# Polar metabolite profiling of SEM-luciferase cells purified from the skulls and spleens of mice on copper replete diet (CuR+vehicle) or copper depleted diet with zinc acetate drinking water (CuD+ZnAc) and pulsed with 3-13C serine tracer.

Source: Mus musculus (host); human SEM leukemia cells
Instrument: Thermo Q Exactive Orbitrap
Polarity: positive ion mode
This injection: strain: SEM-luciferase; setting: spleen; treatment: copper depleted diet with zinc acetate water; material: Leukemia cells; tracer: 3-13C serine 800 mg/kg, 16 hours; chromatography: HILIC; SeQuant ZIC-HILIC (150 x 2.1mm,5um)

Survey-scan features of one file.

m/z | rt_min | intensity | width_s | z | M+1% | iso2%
305.016 | 9.73 | 3.3e5 | 16 | - | - | -
179.982 | 9.73 | 1.2e5 | 15 | - | - | -
247.050 | 9.73 | 1.1e5 | 27 | - | - | -
258.053 | 9.75 | 8.9e4 | 16 | - | - | -
184.132 | 9.75 | 8.7e4 | 223 | - | - | -
262.096 | 9.77 | 1.7e5 | 23 | - | - | -
303.057 | 9.77 | 1.2e5 | 10 | - | - | -
189.195 | 9.81 | 1.1e5 | 171 | - | - | -
143.081 | 9.81 | 9.4e4 | 16 | - | - | -
130.086 | 9.81 | 8.5e4 | 8 | - | - | -
185.989 | 9.83 | 2.5e5 | 27 | - | - | -
294.106 | 9.83 | 1.1e5 | 155 | - | - | -
217.079 | 9.83 | 9.5e4 | 43 | - | - | -
103.058 | 9.83 | 9.3e4 | 9 | - | - | -
267.076 | 9.83 | 8.9e4 | 51 | - | - | -
166.097 | 9.83 | 8.4e4 | 12 | - | - | -
302.232 | 9.85 | 3.1e5 | 373 | - | - | -
353.091 | 9.85 | 2.1e5 | 49 | - | - | -
650.434 | 9.85 | 1.5e5 | 60 | - | - | -
120.044 | 9.85 | 1.2e5 | 23 | - | - | -
283.957 | 9.85 | 1.1e5 | 16 | - | - | -
470.977 | 9.85 | 1.1e5 | 35 | - | - | -
211.022 | 9.85 | 8.9e4 | 19 | - | - | -
183.039 | 9.85 | 8.7e4 | 52 | - | - | -
192.138 | 9.85 | 8.7e4 | 13 | - | - | -
445.310 | 9.85 | 8.5e4 | 16 | - | - | -
333.286 | 9.85 | 8.0e4 | 28 | - | - | -
426.101 | 9.85 | 7.8e4 | 6 | - | - | -
658.476 | 9.85 | 7.5e4 | 10 | - | - | -
172.023 | 9.87 | 1.1e5 | 14 | - | - | -
279.062 | 9.87 | 1.0e5 | 27 | - | - | -
401.896 | 9.87 | 9.0e4 | 13 | - | - | -
240.191 | 9.87 | 7.9e4 | 31 | - | - | -
411.091 | 9.89 | 1.2e5 | 40 | - | - | -
476.277 | 9.89 | 6.8e4 | 7 | - | - | -
426.346 | 9.91 | 2.0e5 | 191 | - | - | -
162.008 | 9.91 | 1.2e5 | 140 | - | - | -
419.091 | 9.91 | 1.1e5 | 15 | - | - | -
118.090 | 9.91 | 1.1e5 | 42 | - | - | -
165.018 | 9.91 | 1.1e5 | 39 | - | - | -
158.921 | 9.91 | 9.9e4 | 21 | - | - | -
356.263 | 9.91 | 8.8e4 | 40 | - | - | -
736.510 | 9.91 | 8.1e4 | 7 | - | - | -
203.006 | 9.93 | 1.6e5 | 28 | - | - | -
403.096 | 9.93 | 1.2e5 | 29 | - | - | -
444.109 | 9.93 | 1.0e5 | 12 | - | - | -
269.099 | 9.93 | 9.4e4 | 17 | - | - | -
477.339 | 9.93 | 9.2e4 | 15 | - | - | -
308.058 | 9.93 | 9.0e4 | 31 | - | - | -
227.172 | 9.93 | 9.0e4 | 93 | - | - | -
240.920 | 9.93 | 8.9e4 | 17 | - | - | -
393.271 | 9.93 | 8.3e4 | 12 | - | - | -
335.060 | 9.95 | 1.8e5 | 15 | - | - | -
442.094 | 9.95 | 9.9e4 | 20 | - | - | -
478.054 | 9.95 | 9.5e4 | 8 | - | - | -
118.080 | 9.95 | 9.3e4 | 66 | - | - | -
142.049 | 9.95 | 9.1e4 | 35 | - | - | -
233.072 | 9.95 | 7.2e4 | 7 | - | - | -
343.090 | 9.97 | 1.7e5 | 37 | - | - | -
482.085 | 9.97 | 1.1e5 | 19 | - | - | -
512.383 | 9.97 | 8.9e4 | 31 | - | - | -
432.255 | 9.97 | 7.7e4 | 8 | - | - | -
391.067 | 9.99 | 1.2e5 | 24 | - | - | -
208.095 | 9.99 | 9.1e4 | 9 | - | - | -
366.281 | 9.99 | 9.0e4 | 8 | - | - | -
210.183 | 9.99 | 8.6e4 | 51 | - | - | -
446.359 | 9.99 | 7.9e4 | 14 | - | - | -
207.122 | 9.99 | 7.6e4 | 16 | - | - | -
380.839 | 10.00 | 1.5e5 | 26 | - | - | -
210.111 | 10.00 | 9.9e4 | 142 | - | - | -
238.085 | 10.00 | 7.5e4 | 15 | - | - | -
258.162 | 10.00 | 7.4e4 | 15 | - | - | -
338.063 | 10.02 | 1.2e5 | 9 | - | - | -
183.974 | 10.02 | 9.3e4 | 22 | - | - | -
343.243 | 10.02 | 8.9e4 | 21 | - | - | -
386.074 | 10.04 | 1.9e5 | 27 | - | - | -
354.211 | 10.04 | 7.1e4 | 15 | - | - | -
182.044 | 10.06 | 8.8e4 | 41 | - | - | -
153.090 | 10.06 | 6.8e4 | 8 | - | - | -
164.929 | 10.10 | 1.2e5 | 24 | - | - | -
711.987 | 10.10 | 9.9e4 | 22 | - | - | -
224.089 | 10.10 | 9.5e4 | 20 | - | - | -
287.243 | 10.10 | 8.4e4 | 15 | - | - | -
278.871 | 10.10 | 8.0e4 | 8 | - | - | -
208.131 | 10.10 | 7.2e4 | 9 | - | - | -
288.219 | 10.10 | 7.1e4 | 16 | - | - | -
319.063 | 10.10 | 6.2e4 | 10 | - | - | -
262.899 | 10.12 | 2.2e5 | 24 | - | - | -
347.056 | 10.12 | 2.0e5 | 16 | - | - | -
399.373 | 10.12 | 8.0e4 | 19 | - | - | -
244.148 | 10.12 | 7.3e4 | 10 | - | - | -
277.046 | 10.14 | 1.2e5 | 19 | - | - | -
369.035 | 10.14 | 8.0e4 | 5 | - | - | -
322.100 | 10.14 | 7.6e4 | 10 | - | - | -
150.054 | 10.14 | 7.0e4 | 7 | - | - | -
370.116 | 10.16 | 3.3e5 | 22 | - | - | -
346.025 | 10.16 | 2.0e5 | 14 | - | - | -
223.072 | 10.16 | 1.5e5 | 15 | - | - | -
118.081 | 10.16 | 9.8e4 | 57 | - | - | -
383.111 | 10.16 | 7.5e4 | 15 | - | - | -
